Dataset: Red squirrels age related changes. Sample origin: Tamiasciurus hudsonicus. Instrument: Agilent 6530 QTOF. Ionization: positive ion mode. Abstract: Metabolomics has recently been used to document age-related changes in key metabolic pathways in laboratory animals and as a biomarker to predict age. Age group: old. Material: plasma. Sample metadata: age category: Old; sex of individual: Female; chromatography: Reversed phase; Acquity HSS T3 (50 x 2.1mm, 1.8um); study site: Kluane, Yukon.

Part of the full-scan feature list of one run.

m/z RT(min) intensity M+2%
110.009 0.50 1.1e5 13
151.035 0.50 4.9e4 15
147.113 0.52 3.0e4 -
133.097 0.52 2.9e4 -
146.165 0.53 1.3e5 -
203.223 0.53 2.6e4 -
226.952 0.56 4.8e5 1
90.977 0.56 1.8e5 -
158.964 0.56 1.4e5 -
430.914 0.56 1.3e5 3
362.927 0.56 9.6e4 2
702.864 0.56 7.5e4 -
498.902 0.56 7.1e4 -
770.850 0.56 6.6e4 -
838.838 0.56 6.3e4 -
566.889 0.56 6.2e4 -
634.876 0.56 5.3e4 -
906.826 0.56 4.1e4 -
294.939 0.56 3.2e4 -
974.813 0.56 3.1e4 -
242.925 0.56 4.6e4 8
420.886 0.57 2.7e4 -
352.899 0.57 2.5e4 -
216.922 0.58 1.1e5 -
218.919 0.58 3.6e4 -
151.123 0.64 3.8e5 1
118.067 0.64 3.7e5 -
76.058 0.64 9.6e4 -
140.047 0.64 5.5e4 -
176.081 0.64 2.8e4 -
61.023 0.65 3.6e5 -
193.133 0.65 2.5e5 -
257.126 0.65 1.9e5 -
121.051 0.65 3.7e4 -
132.057 0.66 1.4e5 -
249.134 0.66 3.0e4 -
160.039 0.66 2.5e4 -
162.110 0.72 2.9e4 -
148.097 0.86 4.3e4 -
118.087 0.89 9.5e5 1
72.082 0.89 7.3e5 -
204.124 0.93 1.6e5 2
130.051 0.94 1.0e5 -
130.087 0.96 5.2e5 -
84.082 0.96 3.8e4 -
162.113 0.98 2.8e4 -
150.060 1.00 5.5e5 -
133.033 1.00 8.4e4 -
104.054 1.00 4.8e4 5
159.025 1.01 1.0e5 -
318.121 1.01 2.4e4 -
146.119 1.04 1.8e5 -
123.058 1.09 3.7e4 -
159.031 1.10 7.0e4 2
295.068 1.10 4.1e4 2
137.048 1.11 3.6e5 -
139.054 1.20 2.8e4 -
130.055 1.22 7.4e4 -
129.055 1.24 1.2e5 -
153.041 1.29 3.8e4 4
160.099 1.30 5.1e4 -
182.081 1.34 1.2e6 1
165.054 1.34 2.0e5 -
136.075 1.35 9.5e4 -
276.101 1.41 4.7e4 6
154.084 1.53 3.2e4 -
132.102 1.54 3.4e6 1
86.097 1.54 1.6e6 -
176.128 1.57 1.0e5 1
559.152 1.62 7.7e4 6
291.071 1.62 5.4e4 -
218.139 1.66 4.3e4 -
131.075 1.72 1.4e5 -
231.085 1.81 4.4e4 -
268.105 1.82 6.5e4 -
153.065 1.84 3.9e4 -
284.100 1.87 3.2e4 3
137.046 1.88 6.3e5 1
269.089 1.88 2.4e5 2
537.170 1.88 8.8e4 5
162.059 1.92 1.9e5 5
209.092 2.24 8.4e4 13
173.078 2.32 3.1e4 -
166.052 2.57 3.0e6 1
120.048 2.57 6.4e5 -
188.033 2.57 3.8e4 -
146.084 2.57 2.9e4 -
149.026 2.57 2.6e4 -
247.025 2.90 3.5e4 7
188.128 3.08 4.7e4 -
202.144 3.08 3.6e4 -
220.118 3.38 7.4e4 2
242.100 3.38 4.0e4 -
235.095 3.50 6.5e4 2
447.199 3.50 3.7e4 4
195.102 3.50 2.6e4 -
169.047 3.62 5.7e4 -
227.080 3.67 6.1e4 39
129.055 3.67 2.6e4 -
205.098 3.69 2.6e6 39
188.071 3.69 1.2e6 -
189.070 3.69 5.8e5 1
409.188 3.69 8.2e4 80
207.219 3.69 7.0e4 -
215.096 3.84 2.5e4 -
157.084 3.90 3.9e4 -
220.120 3.97 2.7e5 1
922.010 4.07 2.8e4 -
309.059 4.11 6.2e4 4
244.155 4.16 2.7e4 -
196.097 4.41 2.4e4 -
147.057 4.49 3.1e4 3
114.092 4.59 5.0e5 1
136.074 4.59 2.4e5 -
227.176 4.59 1.3e5 1
249.158 4.59 7.4e4 2
202.048 4.93 1.1e5 1
180.066 4.93 1.0e5 2
105.034 4.93 3.1e4 -
261.131 4.96 2.6e4 3
121.051 4.99 6.1e4 -
922.010 4.99 3.9e4 -
125.986 5.35 3.0e4 -
263.119 5.36 5.3e4 3
261.125 5.36 2.8e4 -
121.051 5.48 1.4e6 -
139.062 5.48 1.3e6 1
258.180 5.50 5.0e4 2
194.085 5.78 3.3e4 -
305.158 6.13 3.1e4 3
160.134 6.50 3.3e4 -
197.115 6.79 9.0e4 1
349.184 7.16 4.3e4 3
242.176 7.47 3.2e4 2
393.210 8.07 3.8e4 4
251.103 8.31 7.9e4 40
273.086 8.31 3.6e4 46
197.079 8.47 3.8e4 -
329.140 8.67 6.4e5 3
715.275 8.67 4.2e5 11
283.134 8.67 3.4e5 -
311.129 8.67 2.9e5 -
369.133 8.67 2.1e5 4
285.149 8.67 1.7e5 3
267.139 8.67 1.0e5 -
364.177 8.67 9.9e4 -
343.155 8.67 4.9e4 5
712.264 8.67 4.5e4 -
239.144 8.67 3.9e4 -
265.124 8.67 2.3e4 -
437.237 8.87 3.1e4 5
331.155 9.08 7.0e4 3
303.160 9.08 4.8e4 4
371.147 9.09 3.1e4 -
481.263 9.59 2.7e4 5
286.202 9.99 3.1e4 4
564.311 10.15 5.7e4 11
185.115 10.25 4.5e4 -
229.141 10.40 2.5e4 -
211.095 10.96 2.4e5 -
171.102 10.96 9.3e4 2
185.117 10.96 2.3e4 -
223.095 11.15 2.5e4 -
209.095 11.25 3.2e4 -
504.254 11.29 6.0e4 9
222.111 11.64 5.5e4 -
200.129 11.65 9.4e4 2
215.105 12.86 2.4e4 3
236.127 13.39 3.7e4 -
214.144 13.39 2.6e4 2
263.129 13.61 1.2e5 -
285.111 13.61 8.3e4 3
133.065 13.74 2.4e4 -
385.199 14.04 3.8e4 7
363.218 14.05 1.1e5 6
211.131 14.09 4.8e4 -
214.144 14.15 2.6e4 2
213.147 14.81 3.1e4 -
192.139 14.85 4.3e4 -
253.142 15.22 4.0e5 -
213.149 15.22 1.7e5 2
155.571 15.22 4.2e4 -
231.159 15.22 3.0e4 -
362.255 15.35 2.5e4 -
158.155 15.44 2.9e4 -
328.249 15.50 2.7e4 4
250.142 15.58 2.9e4 3
179.107 15.72 5.3e4 -
299.127 15.84 4.3e4 -
277.144 15.84 4.0e4 -
262.662 15.88 7.1e4 -
282.205 16.32 2.6e4 -
228.196 16.32 2.8e4 -
141.959 16.47 4.0e4 -
301.217 16.47 2.4e4 -
277.180 16.57 3.2e4 -
323.184 16.72 4.4e4 -
175.112 16.83 6.7e4 -
353.231 16.97 2.4e4 -
267.158 17.10 3.5e4 -
